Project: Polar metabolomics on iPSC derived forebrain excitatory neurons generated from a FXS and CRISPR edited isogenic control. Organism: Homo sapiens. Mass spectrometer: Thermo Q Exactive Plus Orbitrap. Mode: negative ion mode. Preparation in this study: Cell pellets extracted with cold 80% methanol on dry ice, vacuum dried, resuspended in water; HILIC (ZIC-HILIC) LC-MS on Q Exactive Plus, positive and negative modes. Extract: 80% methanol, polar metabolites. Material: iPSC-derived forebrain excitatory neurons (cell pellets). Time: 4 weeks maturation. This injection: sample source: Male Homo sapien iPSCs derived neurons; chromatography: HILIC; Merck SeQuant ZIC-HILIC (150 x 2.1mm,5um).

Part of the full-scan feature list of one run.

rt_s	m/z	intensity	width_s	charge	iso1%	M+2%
407	133.051	7.0e5	32	1	8	-
407	75.007	3.0e5	9	-	-	-
408	89.023	5.3e5	14	-	-	-
410	76.969	5.9e5	111	-	-	-
410	172.957	5.7e5	72	-	-	-
410	134.046	4.1e5	88	-	-	-
411	94.979	2.4e6	101	-	-	-
411	93.033	5.1e5	71	-	-	-
416	114.055	3.2e7	14	1	5	-
416	169.097	3.8e5	66	-	-	-
418	180.066	3.3e6	14	1	10	-
420	202.048	3.9e5	17	1	11	-
423	216.099	2.1e6	17	1	10	-
424	170.996	1.1e6	20	1	4	5
427	109.039	1.0e6	7	-	-	-
429	91.029	6.2e5	7	-	-	-
436	109.040	1.2e6	26	-	-	-
436	166.053	9.1e5	29	-	-	-
436	91.029	8.0e5	25	-	-	-
436	130.040	6.6e5	16	1	8	-
436	90.008	6.0e5	27	-	-	-
436	134.046	2.9e5	10	-	-	-
439	237.091	7.5e5	3	1	9	-
443	164.038	4.3e5	19	-	-	-
446	92.927	3.0e5	4	-	-	-
447	197.807	3.5e5	14	-	-	-
449	226.996	5.1e5	17	1	8	34
449	134.046	3.3e5	46	-	-	-
450	83.024	8.2e5	22	-	-	-
450	215.032	4.4e5	14	-	-	-
452	80.915	7.1e5	16	-	-	-
452	163.024	5.2e5	10	-	-	-
452	293.176	3.4e5	13	1	20	2
453	135.029	2.0e6	10	1	5	-
453	78.918	6.1e5	16	-	-	-
455	208.934	2.0e6	13	-	-	-
455	210.931	8.7e5	13	-	-	-
455	245.043	4.5e5	10	1	8	1
455	312.909	4.1e5	12	1	22	47
455	330.919	3.0e5	10	1	23	42
456	138.874	3.8e5	12	-	-	-
456	136.876	3.5e5	12	-	-	-
457	232.924	1.1e6	20	-	-	-
457	286.912	9.4e5	21	-	-	-
457	122.071	8.7e5	13	1	6	-
457	80.964	8.6e5	17	-	-	-
457	292.104	7.4e5	10	1	13	-
457	288.909	4.4e5	13	-	-	-
457	169.097	3.5e5	22	-	-	-
457	166.061	3.3e5	13	-	-	-
460	96.968	3.5e6	10	-	-	-
460	285.046	8.4e5	20	1	6	-
462	78.958	7.5e5	17	-	-	-
465	98.966	1.1e6	20	-	-	-
465	128.932	4.6e5	19	-	-	-
466	246.057	4.6e5	20	1	10	36
468	130.888	3.8e6	15	1	12	41
468	128.891	3.3e6	15	1	13	-
468	92.927	2.8e6	19	-	-	-
468	144.869	8.5e5	15	-	-	-
468	146.866	8.0e5	15	-	-	-
468	142.050	3.7e5	13	-	-	-
469	94.924	2.0e6	19	-	-	-
469	162.842	1.7e6	17	-	-	-
469	164.839	1.7e6	17	-	-	-
469	166.834	7.5e5	17	-	-	-
469	96.921	3.9e5	20	-	-	-
469	198.954	3.6e5	22	-	-	-
469	168.831	3.1e5	17	-	-	-
469	290.088	3.0e5	12	1	16	-
471	128.034	1.2e6	17	1	8	-
471	165.836	1.1e6	23	-	-	-
471	163.839	1.1e6	25	-	-	-
471	126.935	9.8e5	29	-	-	-
471	128.932	6.6e5	12	-	-	-
471	75.007	6.2e5	46	-	-	-
471	117.018	4.6e5	13	-	-	-
471	211.973	4.0e5	4	-	-	-
471	172.957	3.6e5	23	-	-	-
471	167.833	3.6e5	22	-	-	-
471	207.068	2.9e5	19	-	-	-
471	213.971	2.9e5	4	-	-	-
471	377.086	2.9e5	31	-	-	-
472	217.048	8.9e6	22	1	7	35
472	181.071	1.5e6	22	-	-	-
472	89.023	7.3e5	84	-	-	-
472	280.104	3.7e5	22	1	12	-
472	132.867	3.4e5	43	-	-	-
472	328.169	3.0e5	9	1	18	32
472	308.099	1.5e6	6	1	12	2
472	293.176	3.4e5	13	1	23	-
473	215.032	7.7e6	14	1	7	35
473	237.124	6.6e5	37	1	15	1
473	134.894	4.5e5	33	-	-	-
473	246.922	4.0e5	10	-	-	-
473	248.919	3.0e5	10	-	-	-
473	275.054	2.9e5	10	1	10	32
476	226.996	5.6e5	13	1	9	34
478	74.023	2.2e6	12	-	-	-
478	176.009	8.2e5	14	1	4	32
481	130.086	1.3e6	14	-	-	-
482	118.050	2.9e7	14	1	5	-
482	195.050	2.2e6	14	1	7	-
482	72.008	4.5e5	14	-	-	-
484	259.091	1.7e6	9	1	9	-
484	131.035	6.5e5	20	-	-	-
484	91.029	4.5e5	10	-	-	-
484	203.028	3.2e5	14	-	-	-
485	88.039	2.0e6	6	-	-	-
485	298.114	2.0e6	16	1	11	-
485	93.033	4.6e5	22	-	-	-
486	165.040	3.6e5	16	-	-	-
488	130.086	1.4e6	20	-	-	-
488	271.103	5.8e5	10	1	8	-
489	171.006	5.0e5	13	-	-	-
491	130.050	1.7e6	13	1	5	-
491	283.114	3.6e5	7	1	7	-
492	88.039	4.2e6	12	1	4	-
492	130.061	5.3e5	12	-	-	-
492	80.964	3.7e5	14	-	-	-
492	367.105	3.2e5	13	1	14	5
495	124.006	4.3e5	6	-	-	-
496	154.061	1.4e6	10	-	-	-
498	109.039	8.5e5	16	-	-	-
498	83.024	6.9e5	30	-	-	-
498	112.050	5.8e5	16	1	5	-
499	325.125	5.5e5	10	1	12	3
499	167.043	5.3e5	23	-	-	-
499	230.039	4.1e5	17	1	8	6
499	91.029	3.7e5	12	-	-	-
502	313.113	2.0e6	16	-	-	-
502	165.018	1.2e6	13	1	9	-
502	175.024	1.2e6	7	-	-	-
502	121.028	7.8e5	17	1	9	-
502	87.044	3.0e5	43	-	-	-
504	145.061	3.0e7	10	1	6	-
504	154.061	1.8e6	7	-	-	-
504	89.023	5.7e5	9	-	-	-
505	124.006	3.8e6	12	1	2	4
505	127.050	2.6e6	16	1	6	-
505	540.054	8.8e5	12	1	18	4
505	76.969	5.0e5	52	-	-	-
505	292.059	4.5e5	13	1	11	-
507	193.035	1.5e6	13	1	7	-
507	161.045	1.2e6	6	-	-	-
507	662.103	7.0e5	12	1	25	6
507	121.040	4.7e5	26	1	6	-
508	466.124	4.8e5	12	1	16	3
509	154.061	1.7e6	17	-	-	-
509	89.023	5.6e5	37	-	-	-
511	487.179	2.2e6	11	1	19	5
512	161.045	4.4e6	7	1	7	1
512	131.045	1.1e6	14	1	5	-
512	99.044	4.1e5	7	-	-	-
514	341.109	9.9e5	13	1	12	-
514	473.163	3.8e5	9	1	18	6
515	188.056	4.3e6	14	1	8	-
518	404.105	4.0e5	14	1	13	5
520	82.028	3.5e5	17	-	-	-
521	106.040	6.0e6	22	-	-	-
521	109.039	1.5e6	26	-	-	-
521	132.056	1.3e6	19	1	8	3
521	83.024	7.4e5	6	-	-	-
521	136.051	6.3e5	26	-	-	-
521	121.051	6.2e5	6	-	-	-
521	118.040	5.8e5	17	-	-	-
521	171.067	5.8e5	27	1	10	-
521	130.040	5.0e5	23	-	-	-
524	306.077	1.9e6	10	1	11	5
524	115.002	3.2e5	4	-	-	-
525	102.055	1.7e6	7	-	-	-
525	83.024	1.1e6	4	-	-	-
525	148.051	6.5e5	20	-	-	-
525	168.027	3.4e5	14	-	-	-
527	75.007	2.9e5	65	-	-	-
527	315.081	3.8e5	10	1	12	1
528	94.979	2.3e6	59	-	-	-
528	76.969	5.7e5	56	-	-	-
530	107.035	1.6e6	6	-	-	-
530	343.076	4.1e5	10	1	16	2
531	146.045	1.4e7	16	1	5	6
531	106.040	6.7e6	6	1	5	3
531	104.034	5.0e6	19	1	3	-
531	102.055	1.9e6	10	-	-	-
531	145.051	1.8e6	6	-	-	-
531	131.035	1.2e6	6	-	-	-
531	214.048	8.7e5	14	-	-	-
531	118.040	8.2e5	10	-	-	-
531	122.035	8.1e5	7	-	-	-
531	157.051	8.1e5	6	-	-	-
531	121.051	7.2e5	10	-	-	-
531	134.035	6.5e5	6	-	-	-
531	120.056	6.0e5	20	-	-	-
531	92.024	5.9e5	20	-	-	-
531	159.067	5.7e5	20	-	-	-
531	133.051	5.2e5	24	-	-	-
531	186.078	4.9e5	6	-	-	-
531	105.045	4.8e5	23	-	-	-
531	81.044	4.0e5	29	-	-	-
531	175.061	4.0e5	6	-	-	-
531	147.067	3.9e5	7	-	-	-
531	162.066	3.6e5	6	-	-	-
531	189.077	3.3e5	24	-	-	-
531	172.062	3.2e5	6	-	-	-
531	144.056	3.1e5	20	-	-	-
531	111.019	3.0e5	187	-	-	-
532	174.040	1.8e8	16	1	7	1
532	130.050	1.4e7	16	1	5	12
532	74.023	4.6e6	16	1	3	-
532	107.035	3.9e6	6	1	6	-
532	156.029	2.1e6	16	1	8	-
532	83.024	1.6e6	6	-	-	-
532	115.002	1.4e6	11	-	-	-
532	112.039	1.4e6	9	1	5	-
532	96.968	1.0e6	6	-	-	-
532	91.029	8.6e5	27	-	-	-
532	78.958	8.1e5	6	-	-	-
532	371.071	7.6e5	9	1	20	2
532	175.037	6.5e5	16	-	-	-
532	163.062	6.2e5	27	-	-	-
532	82.028	5.8e5	11	-	-	-
532	108.019	4.8e5	7	-	-	-
532	150.066	4.8e5	23	-	-	-
532	124.050	4.6e5	20	-	-	-
532	110.035	4.1e5	6	-	-	-
532	123.055	4.1e5	24	-	-	-
532	149.046	4.0e5	6	-	-	-
532	93.008	3.9e5	6	-	-	-
532	82.040	3.7e5	20	-	-	-
532	99.019	3.4e5	6	-	-	-
532	128.932	3.0e5	40	-	-	-
532	95.024	2.9e5	29	-	-	-
534	128.034	5.1e6	21	1	6	-
534	114.018	3.9e6	14	-	-	-
535	174.033	1.3e6	9	-	-	-
535	174.050	4.5e5	16	-	-	-
535	174.113	3.9e5	14	-	-	-
537	88.039	4.5e6	10	-	-	-
537	130.086	1.1e6	4	-	-	-
538	134.046	4.5e5	55	-	-	-
541	182.058	3.4e6	17	1	6	6
541	160.061	6.6e5	13	1	7	-
541	93.033	4.8e5	6	-	-	-
541	131.035	4.2e5	9	-	-	-
541	244.059	1.7e6	16	1	7	3
542	106.040	5.3e6	7	1	6	2
542	96.968	4.9e6	17	-	-	-
542	107.035	3.3e6	23	1	4	-
542	78.958	2.7e6	9	-	-	-
542	145.051	1.6e6	6	1	9	-
542	83.024	1.0e6	7	-	-	-
542	122.035	6.5e5	6	-	-	-
542	148.051	6.5e5	6	-	-	-
542	157.051	6.4e5	6	1	10	-
542	121.051	6.4e5	7	-	-	-
542	134.035	5.4e5	6	-	-	-
542	90.008	5.3e5	6	-	-	-
542	120.056	5.3e5	6	-	-	-
542	171.067	5.1e5	23	-	-	-
542	163.062	5.1e5	23	-	-	-
542	133.051	4.7e5	6	-	-	-
542	122.984	4.6e5	16	-	-	-
542	105.045	4.5e5	24	-	-	-
542	175.062	3.8e5	7	-	-	-
542	186.078	3.7e5	23	-	-	-
542	162.066	3.4e5	6	-	-	-
542	147.067	3.3e5	23	-	-	-
542	150.066	3.2e5	23	-	-	-
542	95.960	3.2e5	11	1	10	-
542	124.050	3.1e5	23	-	-	-
542	189.077	3.0e5	6	-	-	-
542	95.024	2.9e5	6	-	-	-
542	108.019	2.8e5	6	-	-	-
544	130.086	1.1e6	13	-	-	-
544	168.042	6.0e5	14	-	-	-
544	134.046	4.2e5	13	-	-	-
547	132.029	1.7e7	13	1	4	-
547	89.023	4.3e5	4	-	-	-
550	83.024	5.7e5	19	-	-	-
552	154.061	1.0e6	6	-	-	-
552	118.040	5.1e5	61	1	9	-
552	121.051	4.9e5	32	1	6	-
555	78.958	1.9e6	10	-	-	-
556	294.083	1.1e6	9	1	11	3
557	210.028	1.3e6	12	1	5	-
557	129.018	7.9e5	7	-	-	-
557	74.023	4.5e5	43	-	-	-
558	147.029	2.4e6	14	1	6	-
558	606.075	1.2e6	10	1	19	5
558	130.086	9.7e5	20	-	-	-
558	117.018	8.1e5	12	-	-	-
561	112.050	1.9e6	16	1	4	-
561	146.045	4.1e5	10	-	-	-
563	191.019	3.6e5	26	1	8	-
564	87.007	3.5e5	19	-	-	-
565	154.061	1.6e6	19	1	8	2
568	91.029	4.4e5	7	-	-	-
570	132.056	1.1e6	25	-	-	-
570	140.011	6.9e5	4	-	-	-
571	80.964	3.0e5	20	-	-	-
574	78.958	2.2e6	7	-	-	-
576	193.035	1.4e7	13	1	6	1
576	113.023	9.1e5	17	1	6	-
576	130.086	8.7e5	12	-	-	-
576	175.024	4.4e5	14	1	7	-
576	101.023	3.1e5	32	-	-	-
576	281.031	2.9e5	7	-	-	-
577	96.968	2.9e6	4	-	-	-
577	109.039	9.7e5	36	-	-	-
577	103.002	4.1e5	16	-	-	-
577	395.064	7.8e5	6	1	15	3
579	291.013	3.1e5	13	-	-	-
580	140.011	6.6e6	12	1	2	1
581	93.033	4.9e5	27	-	-	-
583	237.989	7.1e5	13	1	4	-
583	89.023	5.6e5	39	-	-	-
584	78.958	2.9e7	13	-	-	-
584	131.035	7.5e5	6	-	-	-
586	96.968	5.7e7	12	-	-	-
587	98.973	5.4e5	20	-	-	-
587	390.901	3.2e5	28	-	-	-
587	259.022	2.8e5	14	1	4	-
589	194.946	2.1e7	22	1	0	2
589	176.935	1.9e7	20	1	0	2
589	158.924	1.6e6	22	-	-	-
590	292.924	1.7e6	32	-	-	-
590	132.056	1.2e6	9	-	-	-
590	91.029	6.9e5	26	-	-	-
590	92.024	4.9e5	38	-	-	-
590	96.965	3.8e5	13	-	-	-
590	210.007	3.1e5	13	-	-	-
591	133.013	1.0e7	13	1	5	1
591	414.846	2.1e6	22	1	5	3
591	115.002	1.3e6	13	1	3	-
591	128.034	5.6e5	23	-	-	-
593	96.968	5.4e7	10	-	-	-
594	78.958	2.4e7	10	-	-	-
594	512.823	6.6e5	25	1	8	4
594	161.045	4.6e5	16	-	-	-
596	179.055	5.5e6	14	1	7	1
596	130.086	9.5e5	16	-	-	-
596	116.070	6.8e5	9	-	-	-
596	135.944	3.5e5	33	-	-	-
597	334.880	4.6e5	41	-	-	-
599	132.056	9.2e5	12	-	-	-
599	314.906	4.8e5	70	-	-	-
599	445.053	3.2e5	10	1	16	3
600	109.039	9.8e5	6	-	-	-
600	93.033	5.0e5	17	1	8	-
602	116.070	5.9e5	32	-	-	-
603	78.958	1.4e7	9	-	-	-
605	89.023	4.8e5	4	-	-	-
605	96.959	3.1e5	10	-	-	-
607	505.989	6.4e5	19	-	-	-
607	152.985	3.3e5	13	-	-	-
609	96.968	2.3e7	16	-	-	-
609	78.958	9.6e6	6	-	-	-
609	130.086	7.0e5	7	-	-	-
609	135.029	6.5e5	16	1	4	-
609	402.995	5.2e5	12	1	12	3
609	565.048	1.7e6	13	1	18	5
610	196.894	3.9e5	63	-	-	-
613	132.056	1.1e6	15	-	-	-
613	91.029	4.9e5	19	-	-	-
613	90.008	3.6e5	12	-	-	-
615	364.082	2.5e6	10	1	12	3
615	80.964	3.6e5	74	-	-	-
616	89.023	4.8e5	6	-	-	-
616	96.959	3.8e5	16	-	-	-
619	78.958	7.4e6	10	-	-	-
619	130.086	7.7e5	7	-	-	-
619	91.029	5.4e5	6	-	-	-
621	109.039	8.7e5	12	-	-	-
621	128.034	6.1e5	22	-	-	-
622	134.046	4.3e5	35	-	-	-
623	96.968	1.1e7	15	-	-	-
626	303.084	1.8e7	14	1	12	2
626	285.073	6.8e6	13	1	12	-
626	401.061	4.0e6	14	1	12	3
628	154.974	7.3e5	15	-	-	-
628	459.066	7.0e5	10	1	18	4
628	128.034	6.2e5	4	1	8	17
629	107.035	2.8e6	35	-	-	-
629	109.039	1.2e6	22	1	4	-
629	131.035	9.0e5	28	-	-	-
629	83.024	7.3e5	13	-	-	-
629	130.086	6.7e5	6	-	-	-
629	91.029	6.4e5	13	1	5	-
629	148.051	5.8e5	28	1	9	-
629	121.051	5.6e5	38	-	-	-
629	130.040	4.8e5	28	1	6	-
629	134.035	4.6e5	28	-	-	-
629	89.023	4.6e5	13	-	-	-
629	136.051	4.4e5	45	-	-	-
629	90.008	4.2e5	38	-	-	-
629	105.045	4.0e5	10	-	-	-
629	82.028	3.8e5	70	-	-	-
629	81.044	2.9e5	35	-	-	-
632	96.968	7.2e6	6	-	-	-
632	78.958	4.0e6	13	-	-	-
